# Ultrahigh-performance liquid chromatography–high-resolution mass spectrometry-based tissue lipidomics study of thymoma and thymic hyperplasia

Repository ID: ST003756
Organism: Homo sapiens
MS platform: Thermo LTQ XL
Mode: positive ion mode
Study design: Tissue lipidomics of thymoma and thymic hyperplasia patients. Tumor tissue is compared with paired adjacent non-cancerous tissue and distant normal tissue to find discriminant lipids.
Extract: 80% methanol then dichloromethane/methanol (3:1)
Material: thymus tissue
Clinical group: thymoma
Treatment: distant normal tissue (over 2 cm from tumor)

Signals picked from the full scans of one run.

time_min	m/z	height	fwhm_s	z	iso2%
0.60	147.112	3.3e4	6	-	-
0.60	175.119	2.8e4	11	-	-
0.60	437.199	2.5e4	4	-	-
0.60	258.206	1.9e4	4	-	-
0.60	632.253	1.8e4	7	-	-
0.60	260.259	1.7e4	9	-	-
0.60	260.222	1.2e4	7	-	-
0.62	660.443	7.6e4	6	1	-
0.62	433.251	6.4e4	6	-	-
0.62	254.211	5.5e4	4	-	-
0.62	840.353	5.2e4	5	-	-
0.62	273.493	3.8e4	12	-	-
0.62	818.407	2.5e4	5	-	-
0.62	432.208	2.4e4	6	-	-
0.62	616.417	2.4e4	5	1	-
0.63	275.282	7.5e4	6	-	-
0.63	384.308	7.5e4	4	1	-
0.63	319.309	5.2e4	4	-	-
0.63	244.227	5.1e4	8	-	-
0.63	242.211	4.6e4	5	-	-
0.63	340.281	4.4e4	4	-	-
0.63	460.280	3.7e4	8	-	-
0.63	460.285	3.7e4	6	-	-
0.63	660.455	3.6e4	4	-	-
0.63	460.256	3.5e4	6	-	-
0.63	148.060	3.5e4	12	-	-
0.63	428.332	2.7e4	4	-	-
0.63	460.252	2.5e4	11	-	-
0.63	710.455	2.1e4	5	1	-
0.63	224.107	1.6e4	4	-	-
0.63	235.190	1.5e4	4	-	-
0.63	228.209	1.5e4	5	-	-
0.63	534.279	1.4e4	8	-	-
0.63	450.376	1.1e4	5	-	-
0.63	304.284	9.6e3	4	-	-
0.63	287.268	8.6e3	10	-	-
0.65	196.804	5.5e4	9	-	-
0.65	275.269	5.4e4	6	-	-
0.65	847.455	3.6e4	6	-	-
0.65	405.215	2.7e4	10	-	-
0.65	267.243	2.5e4	6	-	-
0.65	108.060	2.2e4	7	-	-
0.65	429.274	2.1e4	11	-	-
0.65	618.154	1.8e4	12	-	-
0.65	478.319	1.8e4	7	-	-
0.65	315.385	1.4e4	11	-	-
0.65	296.255	1.2e4	6	-	-
0.65	241.467	1.2e4	12	-	-
0.65	286.237	9.4e3	15	-	-
0.65	271.239	8.5e3	4	-	-
0.66	488.298	6.9e4	9	1	-
0.66	196.806	5.6e4	6	-	-
0.66	555.523	5.2e4	4	-	-
0.66	283.741	5.0e4	8	-	-
0.66	198.694	4.3e4	5	-	-
0.66	518.308	3.9e4	8	-	-
0.66	794.762	2.6e4	12	-	-
0.66	851.395	2.1e4	7	1	-
0.66	500.281	2.0e4	8	-	-
0.66	542.285	2.0e4	6	-	-
0.66	615.522	1.8e4	5	-	-
0.66	476.276	1.7e4	4	-	-
0.66	272.223	1.6e4	7	-	-
0.66	196.885	1.6e4	11	-	-
0.66	819.410	1.6e4	6	-	-
0.66	198.686	1.6e4	7	-	-
0.66	198.702	1.3e4	9	-	-
0.66	544.300	1.2e4	8	-	-
0.66	704.470	1.2e4	7	-	-
0.66	300.326	7.6e3	8	-	-
0.66	190.790	7.5e3	12	-	-
0.68	304.299	5.0e4	5	-	-
0.68	437.174	4.2e4	5	1	-
0.68	794.772	2.2e4	15	-	-
0.68	214.253	2.0e4	8	-	-
0.68	318.337	1.8e4	5	-	-
0.68	965.858	1.7e4	11	-	-
0.68	200.237	1.5e4	4	-	-
0.68	483.247	1.4e4	7	-	-
0.68	151.035	1.3e4	16	-	-
0.68	158.154	1.1e4	6	-	-
0.68	320.974	8.1e3	6	-	-
0.68	242.240	6.9e3	6	-	-
0.69	170.066	4.1e4	15	-	-
0.69	494.381	4.1e4	6	-	-
0.69	274.232	3.5e4	6	-	-
0.69	518.285	3.4e4	7	1	-
0.69	198.697	3.4e4	7	-	-
0.69	301.284	3.2e4	12	-	-
0.69	268.227	2.9e4	9	-	-
0.69	274.237	2.7e4	6	-	-
0.69	186.221	2.7e4	4	-	-
0.69	172.115	2.4e4	4	-	-
0.69	354.226	2.2e4	6	-	-
0.69	332.315	1.7e4	5	-	-
0.69	437.371	1.3e4	6	-	-
0.69	639.566	1.2e4	5	-	-
0.69	564.192	1.1e4	5	-	-
0.69	474.283	1.0e4	12	-	-
0.71	288.289	8.8e4	5	-	-
0.71	386.325	4.7e4	4	-	-
0.71	439.189	3.1e4	6	1	-
0.71	343.295	3.0e4	5	-	-
0.71	686.459	2.3e4	4	-	-
0.71	294.242	1.7e4	4	-	-
0.71	116.143	1.2e4	13	-	-
0.72	382.293	1.9e4	11	-	-
0.72	326.141	1.0e4	4	-	-
0.72	330.299	1.0e4	4	-	-
0.72	388.340	1.0e4	7	-	-
0.74	434.382	6.5e4	4	-	-
0.74	530.231	3.3e4	6	1	-
0.74	220.112	3.0e4	4	-	-
0.74	632.168	2.3e4	5	-	-
0.74	664.157	2.2e4	8	-	-
0.74	650.444	1.5e4	4	-	-
0.74	412.360	1.3e4	7	-	-
0.74	332.119	1.3e4	5	-	-
0.74	708.284	1.2e4	5	-	-
0.74	366.305	1.1e4	4	-	-
0.74	350.267	1.0e4	5	-	-
0.74	125.106	8.5e3	5	-	-
0.75	716.506	4.4e4	6	1	-
0.75	280.248	2.6e4	4	-	-
0.75	461.280	2.1e4	4	-	-
0.75	614.180	1.5e4	5	-	-
0.75	796.536	1.3e4	5	-	-
0.75	840.562	1.1e4	4	-	-
0.75	606.419	8.3e3	4	-	-
0.75	706.204	8.1e3	5	-	-
0.75	342.299	7.9e3	5	-	-
0.77	206.096	3.7e4	4	-	-
0.77	361.341	2.7e4	4	-	-
0.77	272.295	2.5e4	5	-	-
0.77	619.160	2.4e4	8	-	-
0.77	518.365	1.4e4	4	-	-
0.77	638.326	1.1e4	5	-	-
0.77	414.283	1.1e4	5	-	-
0.77	672.478	8.2e3	5	-	-
0.78	620.434	6.3e4	5	1	-
0.78	328.357	4.9e4	4	-	-
0.78	664.460	4.7e4	5	1	-
0.78	196.802	3.7e4	6	-	-
0.78	518.321	3.6e4	5	-	-
0.78	678.210	3.2e4	7	-	-
0.78	708.485	3.1e4	4	1	-
0.78	752.511	2.3e4	5	-	-
0.78	442.313	1.7e4	6	-	-
0.78	397.256	1.7e4	4	-	-
0.78	117.138	1.4e4	10	-	-
0.78	572.435	1.4e4	4	-	-
0.78	597.336	1.4e4	4	-	-
0.78	524.358	1.3e4	5	-	-
0.78	284.282	1.3e4	12	-	-
0.78	167.012	1.2e4	13	-	-
0.78	474.339	9.4e3	5	-	-
0.78	198.703	7.8e3	11	-	-
0.80	576.408	8.5e4	5	1	-
0.80	341.316	7.3e4	5	-	-
0.80	854.580	7.2e4	5	1	-
0.80	898.605	4.8e4	5	1	-
0.80	398.361	3.9e4	5	-	-
0.80	322.273	3.1e4	5	-	-
0.80	360.346	2.9e4	5	-	-
0.80	324.216	2.8e4	4	-	-
0.80	480.333	2.4e4	4	-	-
0.80	484.382	2.0e4	5	-	-
0.80	427.066	1.8e4	4	-	-
0.80	344.315	1.7e4	5	-	-
0.80	280.263	1.5e4	8	-	-
0.80	528.408	1.4e4	5	-	-
0.80	942.629	1.4e4	5	-	-
0.80	364.283	1.3e4	16	-	-
0.80	449.285	1.2e4	4	-	-
0.80	509.284	1.2e4	6	-	-
0.80	416.266	1.0e4	4	-	-
0.80	430.314	9.5e3	4	-	-
0.80	284.289	7.5e3	5	-	-
0.81	354.336	8.9e4	10	-	-
0.81	229.199	8.9e4	5	-	-
0.81	390.110	8.0e4	4	-	-
0.81	332.294	6.2e4	5	-	-
0.81	568.337	5.7e4	5	1	-
0.81	348.289	4.6e4	5	-	-
0.81	428.335	3.4e4	5	-	-
0.81	407.136	2.9e4	5	-	-
0.81	392.312	2.7e4	5	-	-
0.81	396.273	2.6e4	6	-	-
0.81	799.325	2.6e4	5	1	-
0.81	429.366	2.4e4	9	-	-
0.81	227.212	2.4e4	5	-	-
0.81	358.330	2.2e4	5	-	-
0.81	343.331	2.2e4	6	-	-
0.81	472.362	2.0e4	5	-	-
0.81	396.330	1.7e4	5	-	-
0.81	440.357	1.5e4	5	-	-
0.81	369.346	1.3e4	6	-	-
0.81	434.167	1.2e4	4	-	-
0.81	228.200	9.2e3	5	-	-
0.81	484.322	8.3e3	4	-	-
0.81	1001.559	8.3e3	4	-	-
0.81	493.310	7.4e3	5	-	-
0.83	284.294	4.3e4	4	-	-
0.83	391.108	4.2e4	5	-	-
0.83	417.403	4.0e4	5	-	-
0.83	424.304	3.5e4	6	1	-
0.83	408.286	3.0e4	5	-	-
0.83	395.362	2.5e4	6	-	-
0.83	699.404	2.5e4	5	1	-
0.83	408.133	2.0e4	5	-	-
0.83	743.430	2.0e4	5	-	-
0.83	390.296	1.4e4	10	-	-
0.83	787.456	1.2e4	6	-	-
0.83	466.311	1.2e4	6	-	-
0.83	679.213	8.1e3	8	-	-
0.83	1052.573	8.0e3	4	-	-
0.84	298.274	7.2e4	5	1	-
0.84	611.352	5.7e4	5	1	-
0.84	655.378	4.8e4	4	1	-
0.84	1045.621	4.0e4	4	1	-
0.84	524.273	3.5e4	6	-	-
0.84	462.413	2.4e4	4	-	-
0.84	308.294	2.2e4	4	-	-
0.84	406.271	2.2e4	5	-	-
0.84	468.306	2.1e4	7	-	-
0.84	595.378	2.0e4	4	-	-
0.84	390.320	1.9e4	4	-	-
0.84	540.246	1.5e4	4	-	-
0.84	130.086	1.5e4	7	-	-
0.84	465.259	1.4e4	4	-	-
0.84	542.320	1.3e4	7	-	-
0.86	1021.621	8.5e4	4	1	-
0.86	570.353	6.1e4	6	-	-
0.86	567.327	5.5e4	4	-	-
0.86	572.254	2.5e4	7	-	-
0.86	507.326	2.3e4	4	-	-
0.86	308.279	2.3e4	5	-	-
0.86	337.142	2.1e4	3	-	-
0.86	125.575	2.1e4	4	-	-
0.86	692.491	1.4e4	4	-	-
0.86	551.352	1.4e4	4	-	-
0.86	484.276	8.2e3	6	-	-
0.87	502.251	7.1e4	6	-	-
0.87	1029.591	6.9e4	5	1	-
0.87	502.260	6.6e4	4	-	-
0.87	477.352	5.8e4	4	-	-
0.87	298.347	4.0e4	4	-	-
0.87	997.622	3.7e4	5	1	-
0.87	594.470	3.3e4	6	1	-
0.87	548.254	1.6e4	6	-	-
0.87	198.684	1.2e4	11	-	-
0.87	604.440	1.1e4	5	-	-
0.88	955.575	8.2e4	5	1	-
0.88	784.568	6.1e4	8	1	-
0.88	808.568	5.6e4	4	-	-
0.88	196.805	5.1e4	7	-	-
0.88	858.641	4.0e4	5	-	-
0.88	1028.617	3.9e4	3	-	-
0.88	566.438	3.6e4	8	1	-
0.88	588.386	2.8e4	5	-	-
0.88	884.656	2.1e4	4	-	-
0.88	573.387	2.0e4	6	-	-
0.88	479.276	1.9e4	4	-	-
0.88	463.301	1.8e4	4	-	-
0.88	1034.724	1.7e4	4	-	-
0.88	486.377	1.5e4	6	-	-
0.88	548.299	1.4e4	4	-	-
0.88	776.569	1.3e4	4	-	-
0.88	442.351	1.1e4	5	-	-
0.88	119.574	1.1e4	4	-	-
0.90	644.491	4.6e4	5	1	-
0.90	503.341	3.9e4	7	1	-
0.90	198.688	3.0e4	8	-	-
0.90	688.517	2.4e4	5	1	-
0.90	759.557	2.2e4	5	-	-
0.90	125.831	1.3e4	4	-	-
0.90	196.885	1.1e4	9	-	-
0.91	507.269	6.7e4	9	1	-
0.91	770.590	4.5e4	5	1	-
0.91	196.803	4.4e4	13	-	-
0.91	198.694	3.7e4	13	-	-
0.91	125.579	3.5e4	5	-	-
0.91	1012.587	3.0e4	5	1	-
0.91	478.273	2.7e4	7	-	-
0.91	758.552	2.7e4	8	-	-
0.91	786.585	2.6e4	4	-	-
0.91	429.284	2.4e4	7	-	-
0.91	370.294	2.0e4	7	-	-
0.91	1031.607	1.8e4	8	-	-
0.91	531.312	1.7e4	5	-	-
0.91	149.093	1.7e4	4	-	-
0.91	973.621	1.6e4	6	-	-
0.91	560.413	1.5e4	6	-	-
0.91	965.883	1.5e4	12	-	-
0.91	241.473	1.4e4	7	-	-
0.91	337.201	1.4e4	5	-	-
0.91	336.318	1.3e4	7	-	-
0.91	516.387	1.3e4	4	-	-
0.91	1023.633	1.3e4	10	-	-
0.91	315.393	1.2e4	6	-	-
0.91	916.517	1.1e4	8	-	-
0.93	556.439	8.8e4	5	1	-
0.93	820.606	7.4e4	4	1	-
0.93	508.185	7.4e4	4	1	24
0.93	600.465	6.8e4	5	1	-
0.93	196.801	5.7e4	5	-	-
0.93	524.296	5.7e4	6	1	-
0.93	526.408	4.5e4	4	1	-
0.93	707.663	2.6e4	4	-	-
0.93	1007.603	2.6e4	7	-	-
0.93	796.607	2.6e4	5	-	-
0.93	478.324	2.4e4	10	-	-
0.93	553.324	2.4e4	6	-	-
0.93	861.600	2.2e4	4	-	-
0.93	132.588	1.8e4	6	-	-
0.93	618.167	1.7e4	7	-	-
0.93	726.564	1.7e4	4	-	-
0.93	320.258	1.7e4	5	-	-
0.93	242.284	1.6e4	4	-	-
0.93	198.699	1.5e4	21	-	-
0.93	525.251	1.1e4	5	-	-
0.93	386.361	1.0e4	4	-	-
0.93	196.723	1.0e4	19	-	-
0.93	524.432	9.8e3	12	-	-
0.93	852.578	8.8e3	4	-	-
0.93	755.179	7.1e3	4	-	-
0.94	353.351	8.6e4	5	1	-
0.94	858.581	4.2e4	4	1	-
0.94	530.298	4.1e4	5	-	-
0.94	874.555	3.9e4	7	1	-
0.94	702.534	2.2e4	5	-	-
0.94	1015.607	2.0e4	6	-	-
0.94	256.227	2.0e4	4	-	-
0.94	371.362	1.8e4	12	-	-
0.94	400.385	1.7e4	10	-	-
0.94	999.638	1.4e4	5	-	-
0.94	681.647	1.3e4	4	-	-
0.94	368.387	1.2e4	4	-	-
0.94	1142.261	9.8e3	9	-	-
0.94	335.290	9.3e3	6	-	-
0.96	572.368	6.9e4	4	1	-
0.96	614.481	5.3e4	6	1	-
0.96	658.506	4.4e4	5	-	-
0.96	344.315	4.0e4	5	-	-
0.96	703.632	3.7e4	4	1	-
0.96	198.692	3.1e4	4	-	-
0.96	964.588	2.3e4	7	1	-
0.96	705.648	2.0e4	5	1	-
0.96	957.590	1.8e4	10	-	-
0.96	427.351	1.3e4	4	-	-
0.96	344.351	1.1e4	4	-	-
0.96	552.304	8.6e3	5	-	-
0.97	810.584	6.4e4	4	1	-
0.97	312.326	3.9e4	8	1	-
0.97	450.318	3.3e4	4	-	-
0.97	390.276	3.2e4	5	-	-
0.97	1025.654	2.8e4	4	1	-
0.97	983.606	2.3e4	4	-	-
0.97	452.393	2.3e4	5	-	-
0.97	425.408	2.2e4	5	-	-
0.97	516.331	2.0e4	8	-	-
0.97	278.247	1.6e4	5	-	-
0.97	1059.639	1.6e4	4	1	-
0.97	1017.683	8.2e3	4	-	-
0.99	570.455	8.9e4	6	1	-
0.99	534.449	7.7e4	5	1	-
0.99	374.302	5.5e4	6	1	-
0.99	1009.621	4.8e4	7	1	-
0.99	513.385	3.6e4	5	-	-
0.99	975.637	2.9e4	5	1	-
0.99	480.289	2.8e4	4	-	-
0.99	1001.652	1.7e4	4	1	-
0.99	933.590	1.7e4	5	-	-
0.99	600.285	1.1e4	4	-	-
0.99	764.525	1.0e4	5	-	-
0.99	282.279	7.6e3	7	-	-
0.99	676.473	7.4e3	4	-	-
1.00	408.367	5.2e4	4	1	-
1.00	468.328	3.9e4	4	-	-
1.00	445.366	2.9e4	5	-	-
1.00	550.269	2.0e4	6	-	-
1.00	462.292	1.6e4	5	-	-
1.00	363.309	1.6e4	4	-	-
1.00	297.082	6.9e3	8	-	-
1.00	985.617	5.6e3	6	-	-
1.02	959.606	6.7e4	5	1	-
1.02	508.434	6.3e4	5	1	-
1.02	312.362	2.6e4	5	-	-
1.02	427.356	2.0e4	5	1	-
1.02	435.370	1.5e4	4	-	-
1.02	399.384	1.4e4	5	-	-
1.02	622.502	1.3e4	5	-	-
1.02	370.403	1.1e4	4	-	-
1.02	709.679	9.6e3	5	-	-
1.02	848.629	9.4e3	4	-	-
1.02	358.295	9.1e3	5	-	-
1.02	340.320	8.0e3	7	-	-
1.02	120.078	7.8e3	5	-	-
1.02	510.318	7.5e3	5	-	-
1.03	403.352	7.0e4	7	1	-
